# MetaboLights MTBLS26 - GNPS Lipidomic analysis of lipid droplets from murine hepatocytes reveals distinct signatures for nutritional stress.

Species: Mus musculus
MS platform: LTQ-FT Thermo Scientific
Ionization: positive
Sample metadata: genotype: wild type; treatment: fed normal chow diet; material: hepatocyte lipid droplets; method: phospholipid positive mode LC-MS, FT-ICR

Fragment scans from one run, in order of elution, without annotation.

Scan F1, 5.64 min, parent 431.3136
**low** 173.060, 174.087
**mid** 133.914, 157.878, 301.284, 311.301, 312.349, 341.055, 342.029, 413.342, 415.031
**high** 343.003, 373.141
**top** 175.049

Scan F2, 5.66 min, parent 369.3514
**high** 95.002, 149.146, 175.109, 215.207, 229.247, 247.283, 257.135, 259.177, 271.108, 273.274, 287.241, 351.166
**top** 135.004, 147.075, 161.124, 189.047, 203.094, 233.294, 243.206, 280.990, 301.188, 327.028

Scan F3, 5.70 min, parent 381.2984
**low** 97.054, 283.232, 353.278
**mid** 125.073, 239.212
**high** 363.226
**top** 321.181

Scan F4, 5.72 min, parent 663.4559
**mid** 345.228
**high** 271.173, 319.317, 407.132, 432.092, 463.322, 478.535, 516.957, 526.989, 532.408, 595.015, 595.983, 604.814, 608.001, 621.374, 632.172, 644.798, 646.878
**top** 576.354, 607.318, 620.374, 645.504

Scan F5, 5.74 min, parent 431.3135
**mid** 116.862, 133.906, 157.913, 173.038, 174.023, 281.055, 301.276, 311.335, 341.010, 342.020, 363.133, 413.294
**high** 373.153
**top** 174.961, 342.986

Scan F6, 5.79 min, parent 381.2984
**low** 123.148, 265.213, 322.086
**mid** 95.013, 125.084, 239.177
**high** 363.227
**top** 321.144

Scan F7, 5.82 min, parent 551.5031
**mid** 137.168, 151.030, 171.176, 253.276, 264.323, 269.292, 313.129, 327.247, 434.861, 437.322, 459.083, 462.902, 483.270, 484.001, 491.278, 493.309, 508.490, 520.546
**high** 184.032
**top** 239.066, 295.117, 533.451

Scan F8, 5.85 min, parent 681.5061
**mid** 215.229, 301.156, 311.227, 340.409, 344.133, 377.315, 382.318, 403.495, 409.146, 496.498, 561.221, 578.674, 579.451, 621.223, 636.679
**high** 407.324, 425.349, 583.546, 635.188, 649.471, 664.099
**top** 663.281

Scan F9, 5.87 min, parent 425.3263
**mid** 113.108, 123.063, 127.000, 227.185, 239.078, 271.249, 313.370, 369.195, 379.024
**high** 108.944, 169.076, 325.227, 407.132
**top** 150.946

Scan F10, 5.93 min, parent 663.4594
**high** 319.316, 327.276, 395.104, 427.053, 465.138, 515.234, 539.365, 547.315, 559.646, 595.130, 601.045, 603.555, 605.223, 619.608, 644.853
**top** 363.147, 576.396, 607.427, 620.451, 645.526, 647.331, 653.957

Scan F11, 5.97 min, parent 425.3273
**low** 113.034, 125.097, 139.054, 187.065, 323.303, 327.337
**mid** 108.994, 123.077, 127.015, 227.201, 239.163, 301.175, 341.362, 365.236, 369.206
**high** 169.111, 325.228, 407.159
**top** 150.946

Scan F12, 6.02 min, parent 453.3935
**mid** 111.083, 136.998, 141.028, 179.121, 238.955, 257.194, 341.270, 377.416, 393.153, 397.227, 411.263, 421.039
**high** 109.083, 123.034, 165.117, 367.211, 384.998, 395.220
**top** 183.081, 197.131, 327.251, 435.204

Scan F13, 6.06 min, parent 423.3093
**low** 97.000, 123.065, 136.978, 155.069, 377.280, 378.883
**mid** 107.033, 109.063, 151.082, 265.280, 363.213
**high** 125.030, 139.028, 149.036, 185.024, 239.117, 325.304, 405.261
**top** 166.972

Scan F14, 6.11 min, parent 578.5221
**mid** 135.067, 149.109, 151.184, 162.996, 314.145, 321.300, 322.189, 337.368, 533.420
**high** 165.171, 239.261, 240.172, 247.312, 248.269, 313.302, 518.233, 522.576, 531.971, 560.150, 561.242
**top** 265.256, 266.214

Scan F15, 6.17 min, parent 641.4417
**mid** 175.074, 319.076, 339.187, 342.316, 368.330, 389.319, 427.360, 471.234, 488.390, 515.158, 532.384, 559.188, 588.393, 595.194, 611.426, 624.270
**high** 576.450, 620.370, 622.405
**top** 341.242, 367.272, 623.353

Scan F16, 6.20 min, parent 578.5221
**mid** 135.146, 149.197, 150.997, 221.919, 239.209, 240.157, 247.256, 248.194, 282.140, 286.185, 321.253, 322.124, 355.948, 517.901, 533.233
**high** 313.318, 314.355, 504.588, 561.212
**top** 265.132, 266.174, 560.384

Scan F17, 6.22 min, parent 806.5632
**low** 184.145, 575.405, 749.512
**mid** 481.713, 583.960, 626.355, 657.865, 679.630, 770.782, 787.693, 789.270
**high** 464.383, 482.298
**top** 788.420

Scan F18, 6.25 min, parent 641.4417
**mid** 219.038, 262.929, 319.172, 342.275, 368.419, 369.355, 427.143, 471.141, 515.213, 532.301, 559.141, 583.352, 594.970
**high** 227.117, 576.382, 605.287, 623.712, 624.369
**top** 341.203, 367.287, 620.411, 623.115

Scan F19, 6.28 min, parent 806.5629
**mid** 227.144, 304.903, 419.313, 493.323, 552.503, 593.228, 650.682, 716.495
**high** 464.406, 482.428
**top** 788.409

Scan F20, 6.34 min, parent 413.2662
**low** 109.009, 157.038, 344.991
**mid** 171.018, 188.925, 363.374, 381.262, 394.723, 395.306
**high** 124.919, 239.125, 299.094
**top** 301.068

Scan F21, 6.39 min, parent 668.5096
**mid** 163.142, 245.278, 318.226, 325.388, 331.195, 356.040, 397.413, 430.817, 505.914, 549.498, 609.180, 623.384, 632.990, 649.815
**high** 221.217, 587.365, 605.331, 650.356, 651.519
**top** 369.365, 395.308, 577.556

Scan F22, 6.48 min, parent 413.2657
**mid** 97.083, 156.984, 170.959, 188.906, 344.935, 363.340, 395.265
**high** 124.895, 238.998, 298.971
**top** 301.030

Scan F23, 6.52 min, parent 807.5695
**mid** 402.857, 433.360, 438.224, 464.506, 479.222, 508.489, 644.716, 679.222, 709.728, 736.590, 739.079, 746.954, 752.129, 754.324, 790.326
**high** 465.378
**top** 789.514

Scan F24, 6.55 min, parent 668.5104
**mid** 160.990, 211.228, 230.989, 313.220, 325.344, 331.177, 455.406, 549.409, 600.959, 610.331, 622.540, 623.214, 633.086
**high** 221.078, 397.387, 577.497, 587.250, 605.312, 650.319, 651.357
**top** 369.212, 395.345

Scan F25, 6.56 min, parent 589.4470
**mid** 149.037, 163.090, 171.174, 177.040, 189.029, 199.030, 207.121, 211.141, 233.065, 251.140, 255.115, 273.318, 277.289, 525.197, 530.288
**high** 247.164, 297.232, 325.282, 351.139
**top** 315.256, 333.244, 571.428

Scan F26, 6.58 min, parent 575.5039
**mid** 135.151, 149.054, 163.197, 277.263, 529.238
**high** 175.050, 219.115, 237.250, 245.207, 247.258, 263.273, 265.238, 301.309, 339.328, 501.425, 515.249, 516.314, 532.416, 557.372
**top** 313.304, 319.290, 559.326

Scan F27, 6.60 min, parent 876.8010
**mid** 576.556, 602.685, 858.572
**high** 227.224, 859.499
**top** 577.447, 603.465

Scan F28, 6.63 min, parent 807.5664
**low** 722.182, 749.000
**mid** 184.227, 387.134, 622.854, 787.862, 790.322
**high** 465.486, 610.898
**top** 789.427

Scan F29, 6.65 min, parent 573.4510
**low** 275.158, 335.095
**high** 317.236, 555.265
**top** 299.098

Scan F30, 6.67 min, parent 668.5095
**mid** 221.234, 229.261, 258.269, 325.396, 368.185, 392.414, 436.532, 470.373, 483.541, 549.594, 583.280, 619.363, 623.277, 651.365
**high** 331.103, 397.306, 587.364, 605.216, 650.435
**top** 369.315, 395.347, 577.476

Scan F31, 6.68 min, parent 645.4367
**mid** 227.287, 277.121, 301.183, 347.245, 391.281, 405.309, 421.421, 431.445, 437.391, 447.362, 463.430, 465.457, 603.415, 613.308, 614.542, 615.539, 617.477
**high** 389.207, 477.348, 571.397, 626.366
**top** 627.290

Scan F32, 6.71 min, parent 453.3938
**low** 271.267, 341.388, 408.191, 411.031
**mid** 137.135, 141.009, 151.051, 165.049, 179.132, 313.189, 385.031
**high** 122.983, 435.211
**top** 108.966, 183.029, 197.025

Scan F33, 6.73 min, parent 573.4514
**low** 201.237, 554.726
**mid** 317.193
**high** 555.374
**top** 299.119

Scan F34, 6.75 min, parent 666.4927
**mid** 184.054, 229.132, 329.172, 333.134, 347.044, 348.959, 363.362, 369.312, 395.296, 575.486, 603.614, 620.653, 630.078
**high** 393.475, 486.339, 589.300, 603.052, 648.815, 649.462
**top** 367.377, 453.326, 621.312

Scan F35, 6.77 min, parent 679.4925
**mid** 198.860, 339.228, 345.361, 422.497, 423.407, 460.329, 465.866, 548.227, 595.952, 619.774, 621.320, 622.402, 633.400, 660.603, 661.651
**high** 184.024, 185.092, 603.234, 611.042, 662.374, 667.171
**top** 227.265

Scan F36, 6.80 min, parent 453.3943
**low** 111.144, 155.138, 384.842
**mid** 137.132, 151.010, 165.025, 179.161, 239.199, 341.203
**high** 123.005, 435.337
**top** 108.978, 182.982, 196.979

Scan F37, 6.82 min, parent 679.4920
**mid** 255.136, 285.358, 286.871, 363.322, 452.408, 507.221, 603.504, 607.310, 610.903, 611.596, 621.231, 633.680, 658.814, 665.489, 669.833
**high** 184.006, 228.177, 593.760, 605.467, 661.186, 661.842
**top** 227.100

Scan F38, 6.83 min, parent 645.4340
**mid** 221.049, 227.243, 347.261, 391.328, 449.398, 465.451, 505.425, 587.332, 599.464, 612.543, 613.376, 615.359, 617.488, 628.278
**high** 277.162, 389.205, 405.228, 447.334, 477.379, 571.561, 626.467
**top** 627.355

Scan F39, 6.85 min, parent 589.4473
**mid** 159.063, 165.136, 191.138, 205.142, 207.072, 211.198, 229.201, 233.164, 255.312, 269.189, 273.028, 325.259, 529.418, 531.396
**high** 247.164, 297.226, 351.186, 553.413, 570.654
**top** 315.143, 333.098, 571.344

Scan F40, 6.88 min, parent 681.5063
**mid** 263.319, 381.410, 407.416, 421.680, 546.860, 576.773, 587.687, 606.680, 612.902
**high** 229.022, 261.091, 311.371, 408.367, 410.096, 605.456, 613.589, 618.821, 636.071, 663.225, 664.411
**top** 228.064, 583.521

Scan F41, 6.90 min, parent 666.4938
**mid** 181.132, 184.100, 239.089, 333.309, 347.168, 395.357, 496.342, 571.521, 575.398, 585.311, 620.085
**high** 314.959, 329.217, 367.381, 486.464, 504.434, 589.324, 621.159, 648.410, 649.416
**top** 453.452, 603.361

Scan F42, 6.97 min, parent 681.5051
**mid** 227.037, 240.962, 381.318, 384.186, 408.356, 410.770, 412.494, 425.409, 439.313, 543.274, 573.958, 583.221, 590.092, 635.727, 661.327, 662.780, 664.866
**high** 228.906, 613.596, 618.089, 663.455
**top** 228.052

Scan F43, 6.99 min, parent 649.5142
**mid** 163.129, 191.228, 275.271, 287.267, 297.269, 319.129, 348.096, 436.406, 463.284, 496.494, 591.288, 604.457, 620.382, 637.450, 638.261
**high** 329.235, 581.018, 621.407, 630.592, 631.264, 632.253
**top** 227.213

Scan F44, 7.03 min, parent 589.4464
**mid** 151.058, 161.115, 191.158, 207.128, 233.118, 247.131, 255.153, 257.200, 273.186, 285.245, 291.243, 297.213, 339.313, 529.391, 530.488
**high** 165.192, 315.223, 325.277, 351.170, 553.229
**top** 333.215, 571.228

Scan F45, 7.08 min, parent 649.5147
**mid** 179.165, 183.964, 229.232, 312.072, 392.365, 393.128, 472.511, 519.259, 520.085, 586.070, 591.348, 605.661, 620.493, 621.363, 640.487
**high** 588.967, 604.131, 630.862, 631.467, 632.393, 637.826
**top** 227.122

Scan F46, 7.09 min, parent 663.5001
**mid** 344.044, 407.315, 479.225, 491.339, 495.145, 558.863, 563.512, 574.492, 626.506, 628.499
**high** 427.415, 465.265, 532.558, 576.314, 578.107, 594.864, 604.922, 618.345, 631.454, 654.537
**top** 607.352, 645.377

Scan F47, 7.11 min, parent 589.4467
**mid** 161.145, 191.198, 204.985, 207.111, 229.091, 239.127, 255.204, 287.162, 291.254, 325.322, 339.381, 351.142, 520.969, 529.408, 531.250, 553.333
**high** 247.180, 273.234, 297.166
**top** 315.195, 333.173, 571.307

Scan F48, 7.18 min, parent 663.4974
**mid** 299.049, 426.048, 530.051, 545.593, 577.227, 578.769, 595.495, 631.414
**high** 204.125, 271.257, 321.048, 360.141, 407.229, 437.130, 447.452, 495.312, 564.867, 618.363, 633.311
**top** 607.365, 620.127, 645.491

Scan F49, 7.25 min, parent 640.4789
**mid** 163.102, 181.084, 227.132, 255.299, 331.135, 363.291, 571.787, 572.741, 577.342, 595.314, 620.370, 621.644
**high** 349.231, 365.314, 369.194, 453.391, 605.277, 622.473
**top** 341.238, 367.202, 455.426, 623.416

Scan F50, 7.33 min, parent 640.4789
**mid** 227.245, 229.111, 369.393, 383.276, 402.369, 454.410, 493.462, 549.528, 554.810, 590.982, 594.770, 604.474, 605.188, 620.483, 621.604
**high** 181.111, 455.487, 577.476, 622.496
**top** 341.205, 367.229, 623.318

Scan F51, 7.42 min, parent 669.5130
**low** 242.142, 550.686, 606.366, 639.144
**mid** 163.063, 220.995, 227.176, 255.184, 370.242, 395.453, 486.181, 578.435, 588.354, 595.453, 609.165, 611.418, 624.546, 652.293
**high** 396.386, 651.393
**top** 610.344

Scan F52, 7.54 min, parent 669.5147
**low** 609.445
**mid** 227.231, 369.245, 370.213, 395.226, 396.459, 413.358, 578.767, 606.251, 611.474, 651.544
**top** 610.318

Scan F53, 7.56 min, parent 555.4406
**low** 171.100, 175.140, 263.220, 538.286
**mid** 189.140, 191.065, 197.125, 205.159, 213.084, 225.127, 229.161, 239.252, 253.162, 257.209, 271.225, 283.209, 317.260, 536.807
**high** 281.151, 537.390
**top** 299.099

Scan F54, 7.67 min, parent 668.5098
**mid** 150.927, 163.036, 177.162, 181.047, 213.197, 239.263, 255.137, 331.234, 367.285, 397.417, 412.251, 600.462, 621.864, 660.461
**high** 577.499, 587.268, 605.132, 623.085, 650.417, 651.394
**top** 369.271, 395.238

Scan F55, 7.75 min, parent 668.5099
**mid** 165.106, 185.190, 207.070, 221.006, 227.182, 237.056, 239.185, 243.094, 255.096, 494.435, 506.469, 587.325
**high** 397.357, 470.287, 549.539, 605.490, 623.360, 650.424, 651.201
**top** 369.354, 395.243, 577.454

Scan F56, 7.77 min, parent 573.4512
**low** 159.102, 213.198, 430.237
**mid** 165.214, 191.156, 201.019, 217.114, 219.120, 231.146, 239.099, 247.095, 257.307, 275.190, 281.179, 316.252, 325.330, 515.429, 525.448, 543.330
**high** 317.171
**top** 299.121, 555.258

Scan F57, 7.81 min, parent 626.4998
**mid** 448.423, 465.364
**high** 446.296, 464.343
**top** 264.184

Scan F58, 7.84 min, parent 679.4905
**low** 616.364, 649.545
**mid** 228.221, 301.193, 311.230, 329.219, 505.402, 551.142, 611.277, 615.777, 617.584, 618.224, 621.219, 623.494, 643.229, 645.326, 660.313, 662.411
**high** 227.206, 632.805, 661.827
**top** 661.226

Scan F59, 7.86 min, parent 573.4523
**mid** 165.068, 175.110, 177.149, 191.171, 217.143, 219.188, 231.079, 239.247, 243.075, 247.117, 253.105, 257.166, 271.301, 275.182, 281.130, 325.282, 515.402, 525.106, 543.437
**top** 299.137, 317.273, 555.323

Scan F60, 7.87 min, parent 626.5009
**mid** 448.466, 464.326, 465.449
**high** 446.271
**top** 264.210
